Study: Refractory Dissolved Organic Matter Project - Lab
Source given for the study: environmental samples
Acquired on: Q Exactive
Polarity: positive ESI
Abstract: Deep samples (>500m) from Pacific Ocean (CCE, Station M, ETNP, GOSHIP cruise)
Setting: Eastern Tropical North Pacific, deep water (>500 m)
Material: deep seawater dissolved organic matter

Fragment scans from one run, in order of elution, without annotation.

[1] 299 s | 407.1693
strong (>30%): 407.1738
medium (5-30%): 389.1602 375.1527 347.1471 343.1539 329.1382 311.1265 301.1360 301.1111 283.1319

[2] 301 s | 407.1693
strong (>30%): 407.1729
medium (5-30%): 389.1622 375.1522 361.1688 347.1459 347.1165 343.1551 329.1394 315.1245 301.1404

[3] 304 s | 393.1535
strong (>30%): 393.1562
medium (5-30%): 375.1468 361.1348 347.1520 333.1377 329.1403 315.1248 301.1454 287.1294 269.1169

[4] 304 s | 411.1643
strong (>30%): 393.1696 379.1543 351.1617 347.1521 333.1307 329.1400 315.1246 287.1294 273.1112 269.1181

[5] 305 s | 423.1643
strong (>30%): 423.1677
medium (5-30%): 405.1542 391.1421 377.1627 363.1459 359.1489 345.1344 327.1214 317.1379 299.1273

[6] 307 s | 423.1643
strong (>30%): 423.1664
medium (5-30%): 405.1535 391.1454 377.1618 363.1479 359.1491 345.1339 327.1230 317.1387 299.1273

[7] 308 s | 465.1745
strong (>30%): 465.1807
medium (5-30%): 447.1658 433.1516
weak (<5%): 429.1484 421.1385 405.1609 403.1768 387.1459 369.1279 327.1205

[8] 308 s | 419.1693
strong (>30%): 419.1743
medium (5-30%): 401.1634 387.1518 373.1676 359.1525 355.1556 341.1408 327.1606 313.1447 299.1286

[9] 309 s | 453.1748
strong (>30%): 435.1696 421.1595 393.1635 389.8107 375.1444 357.1302 347.1488 329.1379 315.1225 311.1268

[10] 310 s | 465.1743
strong (>30%): 465.1806
medium (5-30%): 447.1658 433.1532 405.1554 387.1413
weak (<5%): 433.1034 421.1369 419.1705 403.1730 369.1297

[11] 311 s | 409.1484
strong (>30%): 409.1442
medium (5-30%): 391.1818 391.1419 363.1433 349.1283 345.1357 331.1562 331.1191 313.1445 285.1115

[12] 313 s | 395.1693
strong (>30%): 395.1725
medium (5-30%): 377.1585 363.1555 335.1151 331.1541 317.1385 303.1229 299.1270 289.1419 271.1313

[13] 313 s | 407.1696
strong (>30%): 407.1719
medium (5-30%): 389.1593 375.1469 371.1487 361.1648 347.1501 343.1536 329.1380 311.1265 301.1420

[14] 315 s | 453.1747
strong (>30%): 453.1808
medium (5-30%): 435.1684 421.1544 393.1699 375.1461 357.1326 347.1456 329.1379 315.1234 297.1115

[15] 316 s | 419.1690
strong (>30%): 419.1729
medium (5-30%): 401.1588 387.1465 373.1643 359.1533 355.1567 341.1408 327.1247 313.1448 299.1294

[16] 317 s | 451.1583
strong (>30%): 451.1550
medium (5-30%): 433.1978 433.1406 419.1297 391.1386 373.1273
weak (<5%): 419.1865 389.1550 345.1362 327.1251

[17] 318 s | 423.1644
strong (>30%): 423.1663
medium (5-30%): 405.1515 391.1357 363.1500 345.1360 327.1249 317.1400 303.1246 299.1291 285.1134

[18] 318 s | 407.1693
strong (>30%): 407.1720
medium (5-30%): 389.1572 375.1480 361.1637 347.1472 347.1154 343.1554 329.1399 315.1241 301.1438

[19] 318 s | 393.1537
strong (>30%): 393.1556
medium (5-30%): 375.1459 361.1355 347.1513 333.1369 329.1413 315.1245 297.1132 287.1294 273.1103

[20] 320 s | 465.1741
strong (>30%): 465.1781
medium (5-30%): 447.1645 433.1516
weak (<5%): 421.1915 405.1566 403.1765 387.1436 359.1489 355.1560 345.1359

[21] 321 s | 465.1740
strong (>30%): 465.1781
medium (5-30%): 447.1614 433.1521 327.1245
weak (<5%): 405.1530 403.1736 387.1439 369.1350 355.1174 341.1385

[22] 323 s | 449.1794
strong (>30%): 431.1704 417.1595 389.1621 385.1676 371.1525 357.1653 353.1408 343.1569 329.1403 325.1449

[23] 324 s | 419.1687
strong (>30%): 419.1718
medium (5-30%): 401.1583 373.1676 359.1523 355.1551 341.1407 327.1245 313.1448 299.1290 295.1333

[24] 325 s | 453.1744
strong (>30%): 453.1797
medium (5-30%): 435.1671 421.1547 375.1416 361.1263 357.1319 343.1169 329.1378 315.1224 311.1266

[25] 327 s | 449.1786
strong (>30%): 431.1685 417.1582 403.1763 389.1602 371.1482 357.1331 353.1366 343.1533 329.1379 325.1416

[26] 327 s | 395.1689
strong (>30%): 395.1723
medium (5-30%): 377.1610 359.1485 349.1647 331.1536 317.1376 303.1222 299.1264 289.1415 271.1322

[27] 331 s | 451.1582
strong (>30%): 451.1533
medium (5-30%): 433.1424 419.1277 407.1681 373.1624 373.1262 345.1346
weak (<5%): 433.1942 313.1433 313.1073

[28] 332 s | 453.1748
strong (>30%): 453.1786
medium (5-30%): 435.1662 421.1483 393.1613 375.1451 357.1322 347.1512 329.1379 315.1212 287.1267

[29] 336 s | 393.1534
strong (>30%): 393.1556
medium (5-30%): 375.1819 375.1397 361.1324 347.1518 333.1368 315.1601 315.1245 287.1292 273.1111

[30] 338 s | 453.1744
strong (>30%): 453.1779
medium (5-30%): 435.1660 421.1486 393.1577 375.1438 361.1295 357.1337 343.1142 329.1388 315.1230

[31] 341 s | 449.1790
strong (>30%): 431.1718 417.1550 403.1751 389.1597 371.1487 343.1538 329.1384 325.1419 311.1265 283.1318

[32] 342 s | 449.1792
strong (>30%): 449.1854
medium (5-30%): 431.1651 417.1573 389.1573 371.1520 353.1407 343.1558 329.1407 325.1451 311.1294

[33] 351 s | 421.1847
strong (>30%): 403.1753 361.1624 361.1283 357.1707 343.1554 325.1450 315.1591 315.1238 297.1493 283.1330

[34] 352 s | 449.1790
strong (>30%): 449.1830
medium (5-30%): 431.1660 417.1546 389.1604 371.1497 329.1378 325.1432 311.1268
weak (<5%): 357.1322 343.1534

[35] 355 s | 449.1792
strong (>30%): 449.1827
medium (5-30%): 431.1653 389.1596 371.1508 325.1440 311.1287
weak (<5%): 357.1342 353.1387 343.1548 329.1392

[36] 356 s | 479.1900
strong (>30%): 461.1795 447.1673 435.1524 401.1603 383.1468 373.1661 369.1326 355.1543 341.1401 323.1281

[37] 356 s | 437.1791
strong (>30%): 437.1852
medium (5-30%): 419.1694 377.1631 359.1500 341.1391 331.1541 317.1385 313.1440 299.1274 285.1118

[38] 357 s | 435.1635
strong (>30%): 435.1603
medium (5-30%): 375.1431 357.1325 329.1378
weak (<5%): 417.1958 417.1477 403.1339 357.1699 315.1219 297.1111

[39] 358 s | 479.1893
strong (>30%): 461.1801 447.1694 435.2100 435.1522 419.1691 401.1577 383.1508 373.1641 355.1548 341.1398

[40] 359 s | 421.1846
strong (>30%): 403.1747 389.1174 375.1826 361.1644 361.1260 357.1699 343.1536 329.1379 315.1581 301.1424

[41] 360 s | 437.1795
strong (>30%): 437.1848
medium (5-30%): 419.1685 405.1548 359.1508 345.1342 341.1392 331.1545 327.1239 313.1433 299.1278

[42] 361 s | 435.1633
strong (>30%): 435.1602
medium (5-30%): 417.1452 403.1328 391.1722 375.1409 357.1633 357.1366 329.1385
weak (<5%): 417.1983 311.1270

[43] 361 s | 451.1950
strong (>30%): 451.1979
medium (5-30%): 433.1913 407.1649 391.1802 373.1662 355.1546 341.1394 327.1596 313.1432 313.1069

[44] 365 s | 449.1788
strong (>30%): 449.1817
medium (5-30%): 431.1640 417.1509 389.1585 371.1487 343.1532 311.1261
weak (<5%): 387.1758 357.1320 325.1422

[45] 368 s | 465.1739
strong (>30%): 465.1703
medium (5-30%): 447.1665
weak (<5%): 433.1453 421.1850 403.1726 369.1715 341.1402 327.1611 327.1242 313.1445

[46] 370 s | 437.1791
strong (>30%): 437.1831
medium (5-30%): 419.1648 377.1599 359.1505 345.1357 341.1397 331.1541 327.1237 313.1441 299.1277

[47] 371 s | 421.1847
strong (>30%): 421.1906
medium (5-30%): 403.1747 389.1566 361.1625 361.1282 357.1680 343.1532 329.1376 315.1581 301.1419

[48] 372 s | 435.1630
strong (>30%): 435.1582
medium (5-30%): 417.1452 375.1407 371.1878 357.1652 357.1377 343.1553 329.1760 329.1397
weak (<5%): 315.1240

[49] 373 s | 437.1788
strong (>30%): 437.1819
medium (5-30%): 419.1645 377.1582 359.1451 345.1338 341.1382 331.1544 317.1389 313.1440 299.1277

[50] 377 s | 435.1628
strong (>30%): 435.1578
medium (5-30%): 403.1342 391.1720 375.1414 357.1651 357.1364
weak (<5%): 417.1941 417.1459 339.1570 329.1371

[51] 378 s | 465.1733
strong (>30%): 465.1685
medium (5-30%): 447.1581
weak (<5%): 433.1436 421.1823 387.1784 373.1655 359.1437 355.1212 341.1403 327.1245

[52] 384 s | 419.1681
strong (>30%): 419.1658
medium (5-30%): 401.1534 387.1391 359.1816 359.1481 341.1396 313.1441 299.1279 281.1156
weak (<5%): 373.1643

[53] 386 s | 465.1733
strong (>30%): 465.1684
medium (5-30%): 433.1403 421.1841
weak (<5%): 447.1548 373.1277 369.1706 355.1532 341.1737 341.1366 327.1588

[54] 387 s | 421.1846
strong (>30%): 421.1886
medium (5-30%): 403.1772 389.1573 375.1816 361.1634 343.1544 329.1388 315.1591 301.1435 297.1484

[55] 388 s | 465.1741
strong (>30%): 465.1677
medium (5-30%): 447.1524
weak (<5%): 447.2143 433.1931 421.1782 405.1520 387.1834 387.1397 355.1547 341.1376

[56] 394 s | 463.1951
strong (>30%): 445.1843 431.1724 419.2111 403.1757 385.1643 371.1501 357.1705 353.1382 343.1547 325.1430

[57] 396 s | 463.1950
strong (>30%): 445.1827 431.1695 419.2097 385.1662 371.1510 357.1712 353.1386 343.1545 339.1608 325.1448

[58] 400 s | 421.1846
strong (>30%): 421.1866
medium (5-30%): 403.1731 389.1612 371.1496 361.1662 343.1545 329.1392 325.1437 297.1492 283.1330

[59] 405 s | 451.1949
strong (>30%): 433.1850 419.1735 391.1743 373.1659 359.1507 355.1568 341.1387 331.1490 327.1592 313.1447

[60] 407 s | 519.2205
strong (>30%): 519.2177
weak (<5%): 487.1895 475.2322 475.1965 469.1896 457.2214 231.1008 205.0837 189.0891 153.0896

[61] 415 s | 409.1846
strong (>30%): 409.1903
medium (5-30%): 391.1724 377.1604 359.1467 349.1671 331.1527 317.1389 303.1586 299.1273 271.1319

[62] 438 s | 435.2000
strong (>30%): 417.1889 403.1758 385.1617 375.1820 371.1826 357.1705 343.1534 339.1600 329.1746 297.1486

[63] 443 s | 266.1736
strong (>30%): 266.1721
weak (<5%): 251.1071 238.0957 190.0559 150.1126

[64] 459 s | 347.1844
strong (>30%): 347.1863
medium (5-30%): 329.1756 315.1599 301.1813 301.1454 287.1626 287.1273 269.1521 269.1157 255.1361

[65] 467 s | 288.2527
strong (>30%): 288.2551 227.1997 106.0857 88.0751
weak (<5%): 279.0207 100.0748 70.0646

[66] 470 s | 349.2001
strong (>30%): 349.2017 221.1168
medium (5-30%): 331.1898 303.1957 285.1852 267.1214 257.1534 249.1113 219.1008 203.1060

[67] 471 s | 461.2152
strong (>30%): 443.2030 429.1902 417.1871 415.2111 401.1963 383.1846 369.1676 341.1735 337.1786 281.1537

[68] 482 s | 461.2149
strong (>30%): 443.2072 443.1014 429.1916 417.2271 417.1909 401.1978 383.2235 383.1847 369.1707 323.1647

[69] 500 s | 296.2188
strong (>30%): 296.2177
weak (<5%): 286.7603 251.1545 246.2575 237.1252 224.9193 218.9620 178.9860 138.8975 138.8375

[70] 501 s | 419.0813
strong (>30%): 419.0819
weak (<5%): 401.1930 387.1797 359.1841 359.1482 341.1742 327.1592 285.1491 267.1377 253.1208

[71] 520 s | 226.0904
strong (>30%): 184.0420 141.0000
medium (5-30%): 159.0105 95.0486
weak (<5%): 220.0831 170.0260

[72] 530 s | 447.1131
strong (>30%): 447.1127
weak (<5%): 432.0896

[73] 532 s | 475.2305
strong (>30%): 475.2363
medium (5-30%): 443.2054
weak (<5%): 431.2385 397.1994 369.1653 323.1619 315.1582 229.1197 191.1054 111.0795

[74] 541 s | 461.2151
strong (>30%): 461.2091
weak (<5%): 417.2260 411.2179 383.1837 369.2107 369.1717 337.1809 323.1632 313.1814 171.1153

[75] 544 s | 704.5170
strong (>30%): 704.5134 461.3326
medium (5-30%): 475.3483
weak (<5%): 653.7301 651.7062 407.1885 203.1396 89.9844 84.0957 51.0048

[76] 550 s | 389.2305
strong (>30%): 389.2304
medium (5-30%): 371.1576 357.2080 357.1682 329.1749
weak (<5%): 371.2209 343.0688 329.1364 279.1367 269.1517

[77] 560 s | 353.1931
strong (>30%): 353.1946
medium (5-30%): 307.1666 293.1733 279.1369 151.1485 121.1008 109.1011
weak (<5%): 311.1670 265.1588 95.0852

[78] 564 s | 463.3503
strong (>30%): 463.3473
medium (5-30%): 446.3654 445.3831 427.2131 210.1845 209.2013
weak (<5%): 408.0646 345.2916 325.1058 217.0848

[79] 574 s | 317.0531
strong (>30%): 317.0566
medium (5-30%): 257.1527
weak (<5%): 299.1619 285.1481 275.0070 271.1685 257.1896 257.1154 175.1102 172.9329

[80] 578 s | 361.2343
strong (>30%): 361.2336
weak (<5%): 349.6644 329.1791 315.1604 311.1305 301.1816 283.1328 239.1076 182.8438 89.0847

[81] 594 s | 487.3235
strong (>30%): 487.3235
medium (5-30%): 458.9422 385.4688 288.7014 245.9087 229.1199 201.1254
weak (<5%): 326.6914 246.9979 194.2505

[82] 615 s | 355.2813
strong (>30%): 355.2814
weak (<5%): 142.9380

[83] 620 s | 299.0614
strong (>30%): 282.2789 261.1294 239.1040 179.2296 176.9592 151.9354 95.0854 84.9530 79.9582 59.0463

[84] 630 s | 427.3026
strong (>30%): 427.3000
medium (5-30%): 315.1198
weak (<5%): 316.1232 315.1571 301.1396 189.0150 171.0047 167.1036

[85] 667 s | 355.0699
strong (>30%): 355.0695 303.0190 285.0085 268.9772 91.0568
medium (5-30%): 286.9878 114.0727 73.0462
weak (<5%): 304.9975 109.0671

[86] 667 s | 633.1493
strong (>30%): 633.1473 406.2912 266.1718 250.1768 248.1609
medium (5-30%): 475.3527 390.2985
weak (<5%): 586.5413 541.3991 145.8233

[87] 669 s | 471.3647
strong (>30%): 471.3704
medium (5-30%): 315.1552 113.0592
weak (<5%): 413.2288 354.7225 331.1497 329.1746 228.9973 182.9101 114.0628

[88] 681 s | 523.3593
strong (>30%): 523.3550
medium (5-30%): 313.2753 211.0936
weak (<5%): 267.1197 260.3046 216.9709 188.9275 185.0262 62.9017

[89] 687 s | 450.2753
strong (>30%): 360.3225
medium (5-30%): 404.3129 358.3067 319.2987
weak (<5%): 376.3172 336.3239 301.2871 123.1158 109.1005 97.1002

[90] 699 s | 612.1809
strong (>30%): 357.0665 356.0692 355.0686 301.0583 299.0606 239.0941 91.0568
medium (5-30%): 285.0083 241.0908 167.0547

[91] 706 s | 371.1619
strong (>30%): 371.1611
weak (<5%): 356.2364 328.2065 312.7422 234.9581 198.1787 70.9734 70.9454 68.9432 59.0116

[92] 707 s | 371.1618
strong (>30%): 371.1613
weak (<5%): 356.2408 342.2207 285.0073 259.0565 223.9865 181.0498 158.9749 91.0566 66.0883

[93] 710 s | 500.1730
strong (>30%): 374.6967 274.7413 219.7669 162.9015 122.9499 97.9770 69.0692 61.0146 56.9013

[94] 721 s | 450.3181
strong (>30%): 450.3180 360.3226
medium (5-30%): 404.3119 358.3068
weak (<5%): 376.3173

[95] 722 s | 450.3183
strong (>30%): 450.3184 360.3229
medium (5-30%): 404.3123 358.3071
weak (<5%): 376.3174

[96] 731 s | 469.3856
strong (>30%): 469.3884
medium (5-30%): 329.1734 315.1558
weak (<5%): 443.4137 329.1366 289.0125 194.8356 163.8866 69.0911 59.9838

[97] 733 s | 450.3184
strong (>30%): 450.3174 360.3223
medium (5-30%): 404.3117 358.3068
weak (<5%): 376.3172

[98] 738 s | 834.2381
strong (>30%): 359.0268 357.0664 356.0692 355.0689 301.0581 300.0613 299.0606 239.0940 225.0418 167.0546

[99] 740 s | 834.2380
strong (>30%): 361.0251 359.0274 357.0666 356.0696 355.0688 301.0586 299.0605 239.0941 225.0427 167.0549

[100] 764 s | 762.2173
strong (>30%): 361.0247 359.0274 302.0587 301.0584 300.0607 299.0608 239.0941 167.0551 91.0568
medium (5-30%): 363.0241
